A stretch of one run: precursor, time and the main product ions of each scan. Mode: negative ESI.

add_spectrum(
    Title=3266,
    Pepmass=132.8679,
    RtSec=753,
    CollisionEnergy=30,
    masses=[53.338,55.374,64.088,70.638,72.708,105.113],
    heights=[822,939,994,999,799,945]
)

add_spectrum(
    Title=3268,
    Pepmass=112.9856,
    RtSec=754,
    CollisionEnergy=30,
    masses=[54.191,82.271,88.911],
    heights=[866,952,999]
)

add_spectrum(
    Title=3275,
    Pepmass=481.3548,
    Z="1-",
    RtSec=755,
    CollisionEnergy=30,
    masses=[61.988,96.960,98.956,115.040,132.098,152.996,227.270,314.919,415.441],
    heights=[536,999,288,228,226,257,223,226,243]
)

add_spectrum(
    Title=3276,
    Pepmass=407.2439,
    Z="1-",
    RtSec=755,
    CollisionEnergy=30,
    masses=[57.034,59.014,108.093,145.099,195.139,247.121,267.025,287.033,301.255,319.264,345.244,363.253,363.293,389.232,407.238],
    heights=[38,57,28,169,269,31,34,46,65,338,137,465,45,45,999]
)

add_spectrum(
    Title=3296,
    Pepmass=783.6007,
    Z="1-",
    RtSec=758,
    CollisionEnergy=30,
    masses=[391.285,392.289],
    heights=[999,137]
)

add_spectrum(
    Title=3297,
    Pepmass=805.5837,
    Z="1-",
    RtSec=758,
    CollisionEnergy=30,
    masses=[67.977,327.268,347.296,391.285,391.335,392.290,805.584],
    heights=[140,27,29,832,39,136,999]
)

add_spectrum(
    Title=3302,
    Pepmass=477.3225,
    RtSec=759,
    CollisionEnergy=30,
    masses=[53.036,53.038,61.988,83.050,84.009,253.097,415.324,433.336,434.335,459.314,477.327],
    heights=[30,54,86,27,171,22,46,227,42,43,999]
)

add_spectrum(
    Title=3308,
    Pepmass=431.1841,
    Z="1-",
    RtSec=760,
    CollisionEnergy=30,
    masses=[61.039,61.988,68.061,68.065,104.933,121.894,149.001,149.060,194.193,355.167,385.180,387.250,431.186],
    heights=[41,53,158,171,46,46,45,44,51,237,284,57,999]
)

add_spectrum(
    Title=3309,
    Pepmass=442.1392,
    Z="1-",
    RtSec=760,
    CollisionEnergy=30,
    masses=[61.988],
    heights=[999]
)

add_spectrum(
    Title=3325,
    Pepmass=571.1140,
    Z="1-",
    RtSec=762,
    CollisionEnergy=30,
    masses=[61.988,68.009,152.996,263.032,267.043,283.038,287.050,291.027,307.055,311.033,331.039,351.045,371.052,391.057,411.063,431.069,451.076,471.082,491.089,511.095,551.107,571.114],
    heights=[229,81,141,97,220,133,216,181,83,510,432,415,356,277,403,399,306,159,145,136,135,999]
)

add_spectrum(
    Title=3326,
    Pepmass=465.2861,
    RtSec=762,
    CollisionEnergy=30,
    masses=[59.014,84.009,96.960,403.285,421.295,447.273],
    heights=[31,48,999,46,101,70]
)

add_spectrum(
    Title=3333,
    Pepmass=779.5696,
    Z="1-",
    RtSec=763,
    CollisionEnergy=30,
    masses=[60.030,389.270,390.275,772.596],
    heights=[32,999,102,63]
)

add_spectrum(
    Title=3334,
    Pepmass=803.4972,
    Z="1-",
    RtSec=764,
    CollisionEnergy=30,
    masses=[389.269,390.273],
    heights=[999,135]
)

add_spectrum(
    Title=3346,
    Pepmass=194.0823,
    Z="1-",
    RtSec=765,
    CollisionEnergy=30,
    masses=[179.058,194.082],
    heights=[9,999]
)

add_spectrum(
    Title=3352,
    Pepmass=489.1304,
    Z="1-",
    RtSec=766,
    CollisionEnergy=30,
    masses=[51.047,61.988,67.881,150.809,283.726,309.168,317.252,343.095,402.656,445.294,480.186,489.131],
    heights=[108,613,122,122,123,115,167,186,119,251,175,999]
)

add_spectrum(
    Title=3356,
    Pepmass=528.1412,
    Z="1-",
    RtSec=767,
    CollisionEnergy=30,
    masses=[61.988,66.886,67.944,84.009,96.960,190.090,231.981],
    heights=[999,76,626,562,426,90,87]
)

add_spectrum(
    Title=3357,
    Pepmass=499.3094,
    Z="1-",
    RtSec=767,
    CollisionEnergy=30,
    masses=[50.960,61.988,96.960,112.064,230.193,481.348,499.305],
    heights=[24,40,232,22,23,30,999]
)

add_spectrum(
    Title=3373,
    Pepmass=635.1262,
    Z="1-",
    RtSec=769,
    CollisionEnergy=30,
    masses=[61.988,71.023,110.915,160.981,235.118,311.050,335.032,355.039,375.042,395.051,415.059,435.065,475.074,495.079,572.119,635.129],
    heights=[563,106,123,129,137,237,270,414,294,303,227,212,444,334,198,999]
)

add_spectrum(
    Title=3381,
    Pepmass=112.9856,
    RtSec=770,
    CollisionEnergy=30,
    masses=[57.579,63.951,87.933,97.439],
    heights=[137,145,176,999]
)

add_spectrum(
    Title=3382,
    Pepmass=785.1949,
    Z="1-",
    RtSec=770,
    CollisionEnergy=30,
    masses=[121.029,122.033,209.046,210.049,313.072,401.088,785.196],
    heights=[999,37,784,35,91,78,191]
)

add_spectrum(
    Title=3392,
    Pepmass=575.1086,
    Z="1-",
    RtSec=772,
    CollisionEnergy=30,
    masses=[61.988,94.023,300.888,309.036,349.045,389.060,409.065,429.070,469.086,540.940,575.104],
    heights=[539,318,326,398,449,465,495,596,400,351,999]
)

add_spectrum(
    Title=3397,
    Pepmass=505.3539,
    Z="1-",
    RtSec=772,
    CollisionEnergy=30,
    masses=[61.988,67.970,96.961,109.098,124.923,159.146,221.243,241.218,461.366,462.366,505.358],
    heights=[249,201,38,27,35,30,28,86,296,56,999]
)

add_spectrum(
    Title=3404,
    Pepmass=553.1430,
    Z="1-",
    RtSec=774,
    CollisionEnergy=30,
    masses=[61.988,96.960,145.028,284.879,307.330,387.099,432.656,485.261,485.329,517.396,535.396,553.145],
    heights=[171,113,110,122,103,592,126,113,363,117,181,999]
)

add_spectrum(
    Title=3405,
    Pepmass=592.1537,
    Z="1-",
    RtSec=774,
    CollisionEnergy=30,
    masses=[61.988,69.067,69.071,84.009,152.994,157.853,185.967,329.056,336.336,387.102,522.413],
    heights=[785,160,46,999,51,45,48,78,48,76,48]
)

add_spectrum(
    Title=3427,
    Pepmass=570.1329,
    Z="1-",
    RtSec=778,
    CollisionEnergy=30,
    masses=[61.988],
    heights=[999]
)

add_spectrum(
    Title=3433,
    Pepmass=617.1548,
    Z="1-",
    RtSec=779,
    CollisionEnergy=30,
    masses=[56.036,67.884,67.888,69.898,78.921,156.859,228.206,253.027,258.089,271.210,273.034,293.040,313.045,335.028,373.065,391.093,431.105,451.114,491.121,557.123,597.150,617.154],
    heights=[45,296,110,41,41,43,43,67,46,135,55,68,63,57,149,61,455,258,83,52,62,999]
)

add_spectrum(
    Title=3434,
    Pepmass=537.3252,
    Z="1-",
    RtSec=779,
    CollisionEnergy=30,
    masses=[59.014,78.959,96.960,121.153,151.994,152.996,153.130,300.698,309.281,463.217,519.329,537.326],
    heights=[7,8,5,6,5,6,5,5,10,10,12,999]
)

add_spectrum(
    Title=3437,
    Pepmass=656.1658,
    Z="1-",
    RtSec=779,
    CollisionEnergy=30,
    masses=[61.988,84.009,124.973,134.032,144.942,186.190,187.218,249.190,373.068,409.368,431.107,451.111],
    heights=[353,999,43,48,41,48,43,46,66,49,75,106]
)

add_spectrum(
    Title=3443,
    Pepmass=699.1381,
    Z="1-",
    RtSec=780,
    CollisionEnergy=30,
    masses=[227.202,303.045,315.043,335.048,355.055,371.054,375.062,379.041,395.068,399.046,419.052,439.056,459.064,479.071,499.078,519.083,539.088,559.096,579.095,599.112,679.129,699.139],
    heights=[45,56,54,124,135,49,121,198,56,183,198,202,163,143,160,159,153,100,82,110,105,999]
)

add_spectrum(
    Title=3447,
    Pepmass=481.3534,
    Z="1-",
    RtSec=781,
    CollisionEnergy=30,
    masses=[63.980,78.959,96.960,152.899,152.996,255.963,395.220,417.253,481.359],
    heights=[37,64,72,35,170,37,60,35,999]
)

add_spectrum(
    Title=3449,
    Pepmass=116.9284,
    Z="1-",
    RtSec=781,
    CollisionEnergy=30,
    masses=[52.006,67.007,67.947,97.435,97.441,97.645],
    heights=[144,165,999,165,616,139]
)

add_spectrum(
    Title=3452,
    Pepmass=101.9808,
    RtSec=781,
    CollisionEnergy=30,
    masses=[53.642,70.637,70.641,77.582],
    heights=[765,999,859,854]
)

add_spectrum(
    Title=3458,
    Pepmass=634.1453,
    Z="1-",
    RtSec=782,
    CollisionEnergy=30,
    masses=[61.988],
    heights=[999]
)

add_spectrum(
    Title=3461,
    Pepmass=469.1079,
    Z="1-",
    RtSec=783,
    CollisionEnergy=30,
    masses=[66.999,96.960,98.956,99.081,109.891,145.099,178.876,241.217,271.193,451.306],
    heights=[202,999,248,303,197,201,184,926,213,461]
)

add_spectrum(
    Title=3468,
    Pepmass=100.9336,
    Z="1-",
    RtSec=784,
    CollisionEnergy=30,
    masses=[57.380,61.768,70.642],
    heights=[969,907,999]
)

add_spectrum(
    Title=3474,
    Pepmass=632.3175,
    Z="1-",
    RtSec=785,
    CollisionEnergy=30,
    masses=[61.988,112.986],
    heights=[34,999]
)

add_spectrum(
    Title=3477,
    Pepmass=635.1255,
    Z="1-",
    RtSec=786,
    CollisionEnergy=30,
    masses=[61.988,107.999,116.929,331.059,355.039,375.047,395.051,415.056,435.064,455.071,475.079,495.081,535.100,555.094,595.115,615.119,635.127],
    heights=[769,78,380,111,168,232,183,147,272,169,156,130,207,94,130,154,999]
)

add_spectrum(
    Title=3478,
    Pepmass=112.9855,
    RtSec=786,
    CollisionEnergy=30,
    masses=[63.320,65.697,69.307,70.513,87.669,108.701],
    heights=[701,748,739,999,758,733]
)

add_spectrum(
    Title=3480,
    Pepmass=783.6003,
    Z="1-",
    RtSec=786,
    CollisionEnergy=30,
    masses=[391.285,392.289],
    heights=[999,130]
)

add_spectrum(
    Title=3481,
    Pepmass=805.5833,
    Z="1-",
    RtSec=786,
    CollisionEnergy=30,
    masses=[345.280,391.285,392.289,805.583],
    heights=[29,743,104,999]
)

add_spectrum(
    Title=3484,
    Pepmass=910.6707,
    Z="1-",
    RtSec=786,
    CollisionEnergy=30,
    masses=[78.959,279.233,280.236,345.282,391.285,392.289,504.310,505.314,519.129,910.670],
    heights=[31,355,36,39,999,167,353,59,33,234]
)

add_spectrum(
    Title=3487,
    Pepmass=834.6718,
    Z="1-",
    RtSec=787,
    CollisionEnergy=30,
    masses=[126.905,536.849,662.744,834.671],
    heights=[999,99,61,229]
)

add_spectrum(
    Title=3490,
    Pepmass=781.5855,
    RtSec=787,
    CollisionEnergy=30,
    masses=[389.270,390.273,391.285],
    heights=[999,122,234]
)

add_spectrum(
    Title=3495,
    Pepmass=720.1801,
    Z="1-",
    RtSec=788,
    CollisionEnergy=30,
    masses=[61.988,63.945,84.009,110.986,309.312,329.861,355.075,495.116,515.127,551.159],
    heights=[154,74,999,67,65,72,81,126,110,74]
)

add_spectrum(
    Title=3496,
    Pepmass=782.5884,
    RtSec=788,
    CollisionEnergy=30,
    masses=[389.269,390.273,391.285],
    heights=[62,63,999]
)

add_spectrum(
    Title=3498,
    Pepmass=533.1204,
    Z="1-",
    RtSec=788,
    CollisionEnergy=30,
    masses=[67.880,82.035,103.040,116.929,131.927,157.815,193.166,265.898,275.188,407.090,471.000,477.227,489.227,515.369],
    heights=[999,131,194,149,126,149,136,148,225,333,165,248,278,138]
)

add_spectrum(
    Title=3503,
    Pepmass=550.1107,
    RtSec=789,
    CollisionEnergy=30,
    masses=[61.988,67.886,67.890,134.074,270.942,531.373,533.386],
    heights=[999,328,156,56,61,106,80]
)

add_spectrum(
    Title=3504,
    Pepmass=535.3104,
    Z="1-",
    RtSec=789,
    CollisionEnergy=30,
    masses=[67.946,67.950,79.957,96.960,133.829,535.309],
    heights=[21,7,5,31,6,999]
)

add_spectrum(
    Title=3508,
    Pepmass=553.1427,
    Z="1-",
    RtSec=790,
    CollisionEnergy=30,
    masses=[61.988,67.957,67.961,85.041,393.962,496.293,517.386,535.402,553.140],
    heights=[238,636,999,210,248,224,304,421,731]
)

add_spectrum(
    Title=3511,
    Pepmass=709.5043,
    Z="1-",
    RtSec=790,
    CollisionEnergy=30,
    masses=[317.212,318.215,391.285,392.289],
    heights=[998,84,999,108]
)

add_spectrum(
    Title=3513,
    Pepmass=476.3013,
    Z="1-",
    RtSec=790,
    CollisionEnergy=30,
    masses=[61.988,78.959,84.009,152.996,171.006,279.233],
    heights=[218,121,999,59,53,103]
)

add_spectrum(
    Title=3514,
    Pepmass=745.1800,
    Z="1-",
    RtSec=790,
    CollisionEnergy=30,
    masses=[67.932,67.936,91.093,106.890,214.014,244.907,265.148,361.054,379.072,399.080,439.091,459.099,519.118,539.126,559.132,560.823,579.134,725.170,745.178],
    heights=[399,347,95,102,103,107,148,105,160,131,190,131,122,325,358,116,106,128,999]
)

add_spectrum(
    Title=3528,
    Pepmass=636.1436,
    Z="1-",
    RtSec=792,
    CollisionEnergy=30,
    masses=[67.879,84.009],
    heights=[57,999]
)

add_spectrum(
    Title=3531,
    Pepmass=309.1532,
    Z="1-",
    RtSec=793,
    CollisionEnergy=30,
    masses=[148.053,179.017,180.043,181.046,309.152],
    heights=[819,80,999,44,257]
)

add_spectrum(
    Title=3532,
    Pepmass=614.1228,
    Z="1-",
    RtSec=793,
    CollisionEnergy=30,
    masses=[61.988,67.951,67.955,99.967,183.972],
    heights=[999,176,53,35,31]
)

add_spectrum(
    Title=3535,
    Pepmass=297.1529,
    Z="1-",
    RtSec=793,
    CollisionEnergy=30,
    masses=[183.012,297.153],
    heights=[144,999]
)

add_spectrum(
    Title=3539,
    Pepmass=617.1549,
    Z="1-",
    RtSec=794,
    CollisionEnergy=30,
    masses=[53.019,134.076,262.068,381.934,473.093,491.127,511.298,549.249,617.156],
    heights=[132,144,132,131,151,242,153,284,999]
)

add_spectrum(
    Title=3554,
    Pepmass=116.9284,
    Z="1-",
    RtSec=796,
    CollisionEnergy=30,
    masses=[51.998,62.958,80.243,90.091,97.441,113.260,113.673],
    heights=[173,191,195,191,999,177,166]
)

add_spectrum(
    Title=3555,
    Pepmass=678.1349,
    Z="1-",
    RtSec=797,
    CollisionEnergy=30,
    masses=[61.988,68.608],
    heights=[999,46]
)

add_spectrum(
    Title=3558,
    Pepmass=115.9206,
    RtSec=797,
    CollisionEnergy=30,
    masses=[60.244,80.060,94.279,96.907],
    heights=[999,921,807,898]
)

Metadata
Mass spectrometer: Thermo Scientific Q Exactive Plus
